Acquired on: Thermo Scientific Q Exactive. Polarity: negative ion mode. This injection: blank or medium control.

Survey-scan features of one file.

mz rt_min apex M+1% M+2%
225.062 2.66 3.8e6 - -
155.071 2.66 3.5e6 - -
139.076 2.66 2.2e6 - -
491.359 2.66 1.5e6 - -
167.071 2.66 1.4e6 - -
391.162 2.66 1.1e6 - -
215.093 2.67 2.0e7 10 -
373.187 2.67 7.8e6 22 -
227.129 2.67 5.7e6 13 -
329.161 2.67 5.2e6 20 -
227.093 2.67 5.0e6 - -
285.135 2.67 4.8e6 - -
165.041 2.67 4.1e6 - -
327.145 2.67 4.0e6 20 -
225.113 2.67 3.9e6 13 -
301.166 2.67 3.7e6 17 -
313.166 2.67 3.3e6 23 -
343.140 2.67 3.2e6 - -
463.328 2.67 3.1e6 31 -
169.087 2.67 2.9e6 - -
431.193 2.67 2.6e6 - -
127.040 2.67 2.5e6 - -
361.151 2.67 2.3e6 - -
375.203 2.67 2.1e6 - -
187.061 2.67 1.8e6 - -
303.182 2.67 1.6e6 - -
195.066 2.67 1.6e6 - -
349.151 2.67 1.5e6 - -
135.045 2.67 1.4e6 - -
419.193 2.67 1.3e6 - -
377.182 2.67 1.2e6 - -
245.103 2.67 7.5e6 13 -
257.140 2.67 6.8e6 16 -
99.045 2.67 5.8e6 - -
287.114 2.67 3.9e6 15 -
271.155 2.67 3.5e6 - -
211.098 2.67 2.7e6 - -
359.208 2.67 1.9e6 - -
245.139 2.67 1.5e6 - -
203.093 2.67 1.4e6 - -
185.082 2.68 6.4e6 11 -
185.118 2.68 7.4e6 12 -
134.895 2.68 4.2e6 - -
213.113 2.68 3.1e6 - -
317.124 2.68 3.1e6 - -
137.061 2.68 1.4e6 - -
136.892 2.68 1.2e6 - -
331.140 2.69 9.1e6 19 -
239.093 2.69 7.4e6 - -
241.108 2.69 5.9e6 14 -
271.119 2.69 5.7e6 - -
317.161 2.69 3.2e6 18 -
143.071 2.69 2.4e6 - -
333.156 2.69 2.3e6 - -
171.066 2.69 1.8e6 - -
289.166 2.69 1.6e6 - -
127.076 2.69 1.5e6 - -
261.098 2.69 1.3e6 - -
217.072 2.69 1.3e6 - -
377.137 2.69 1.1e6 - -
365.247 2.69 4.7e7 21 31
393.278 2.69 2.0e7 24 32
293.080 2.69 6.4e6 11 26
201.077 2.69 5.0e6 - -
199.098 2.69 4.6e6 12 -
351.122 2.69 4.5e6 21 29
319.140 2.69 3.3e6 17 28
349.142 2.69 3.1e6 21 29
289.085 2.69 2.2e6 - -
363.122 2.69 2.1e6 - -
291.101 2.69 1.9e6 - -
335.127 2.69 1.9e6 - -
277.085 2.69 1.9e6 - -
337.106 2.69 1.8e6 - -
251.069 2.69 1.8e6 - -
337.143 2.69 1.8e6 - -
321.111 2.69 1.7e6 - -
439.283 2.69 1.7e6 - -
409.164 2.69 1.6e6 - -
321.156 2.69 1.6e6 - -
279.101 2.69 1.5e6 - -
407.183 2.69 1.5e6 - -
293.117 2.69 1.4e6 - -
407.148 2.69 1.4e6 - -
305.161 2.69 1.4e6 - -
349.106 2.69 1.3e6 - -
301.202 2.69 1.3e6 - -
315.218 2.69 1.2e6 - -
305.080 2.69 1.2e6 - -
323.127 2.69 1.2e6 - -
323.091 2.69 1.2e6 - -
263.069 2.69 1.2e6 - -
261.134 2.69 1.1e6 - -
339.122 2.69 1.1e6 - -
171.103 2.70 5.7e6 11 -
307.096 2.70 5.6e6 15 35
295.096 2.70 2.1e6 - -
353.137 2.70 1.6e6 - -
309.111 2.70 1.4e6 - -
159.066 2.70 1.2e6 - -
299.223 2.70 1.4e6 - -
96.970 2.71 3.8e6 - -
285.207 2.71 2.4e6 21 -
98.967 2.71 1.6e6 - -
257.176 2.72 1.7e6 16 -
243.160 2.72 2.1e6 14 -
125.946 2.73 1.3e6 - -
140.976 2.74 6.5e6 - -
142.973 2.74 6.3e6 - -
195.976 2.74 6.1e6 - -
193.979 2.74 4.6e6 - -
197.973 2.74 3.0e6 - -
354.986 2.74 1.3e6 - -
328.485 2.74 1.2e6 - -
301.983 2.75 1.9e6 - -
303.980 2.75 1.5e6 - -
329.483 2.75 1.4e6 - -
89.970 2.75 2.6e6 - -
144.970 2.75 2.1e6 - -
248.979 2.75 1.7e6 - -
87.973 2.76 3.8e6 - -
250.977 2.76 1.1e6 - -
356.983 2.76 1.3e6 - -
123.949 2.79 1.4e6 - -
94.925 2.85 4.2e6 - -
92.928 2.86 6.2e6 - -
80.917 3.72 2.3e6 - -
78.919 3.72 2.1e6 - -
393.278 3.73 1.3e6 - -
284.268 3.86 1.2e6 10 -
255.233 3.89 1.1e7 17 1
283.265 3.89 6.1e6 - -
227.202 3.94 1.9e6 16 -
173.046 3.96 5.2e6 8 -
199.170 3.99 1.8e6 14 -
293.176 4.00 1.2e6 17 -
273.135 4.03 2.1e6 17 -
255.088 4.03 1.5e6 13 -
227.166 4.03 1.4e6 14 -
171.139 4.03 1.2e6 12 -
167.035 4.03 1.2e6 - -
157.123 4.04 2.4e6 11 -
259.119 4.04 1.9e6 13 -
213.150 4.05 5.9e6 14 -
229.108 4.05 2.0e6 13 -
215.093 4.05 3.6e6 11 -
143.108 4.05 2.6e6 10 -
257.103 4.05 1.8e6 14 -
241.145 4.05 1.5e6 13 -
299.187 4.05 1.5e6 15 -
157.051 4.06 1.4e6 9 -
129.092 4.06 1.3e6 7 -
96.970 4.16 1.4e6 - -
329.483 6.72 2.2e6 - -
355.985 6.73 1.9e6 - -
354.986 6.74 1.9e6 - -
330.482 6.76 1.8e6 - -
87.973 6.78 7.1e6 - -
462.990 6.83 1.8e6 - -
106.923 6.83 1.4e6 - -
108.920 6.83 1.4e6 - -
125.946 6.83 2.4e6 - -
193.979 6.84 6.9e6 - -
197.973 6.84 4.4e6 - -
70.946 6.86 1.1e7 - -
246.982 6.86 1.3e6 - -
140.976 6.86 1.1e7 - -
142.973 6.86 1.1e7 - -
72.943 6.86 9.3e6 - -
195.976 6.86 9.0e6 - -
89.970 6.86 4.7e6 - -
144.970 6.86 3.8e6 - -
74.940 6.86 2.0e6 - -
303.980 6.86 1.8e6 - -
409.986 6.86 1.6e6 - -
464.987 6.86 1.3e6 - -
357.982 6.86 1.2e6 - -
123.949 6.87 2.4e6 - -
356.983 6.87 2.1e6 - -
248.980 6.87 2.1e6 - -
250.977 6.87 1.4e6 - -
301.983 6.87 2.2e6 - -
328.485 6.87 1.8e6 - -
128.035 6.90 1.3e6 - -
173.045 6.91 5.2e6 8 -
145.051 6.93 3.8e6 - -
143.071 6.93 3.3e6 8 -
129.056 6.94 7.2e6 7 -
92.928 6.96 7.0e6 - -
94.925 6.96 4.9e6 - -
123.048 6.96 1.5e6 - -
87.009 6.96 1.3e6 - -
116.972 7.01 1.8e6 - -
155.911 7.04 1.5e6 15 74
129.019 7.05 3.5e6 6 -
224.068 7.05 2.8e6 11 -
258.055 7.05 1.2e6 10 -
97.029 7.05 1.1e6 - -
182.930 7.05 6.4e6 12 44
96.970 7.05 4.1e6 - -
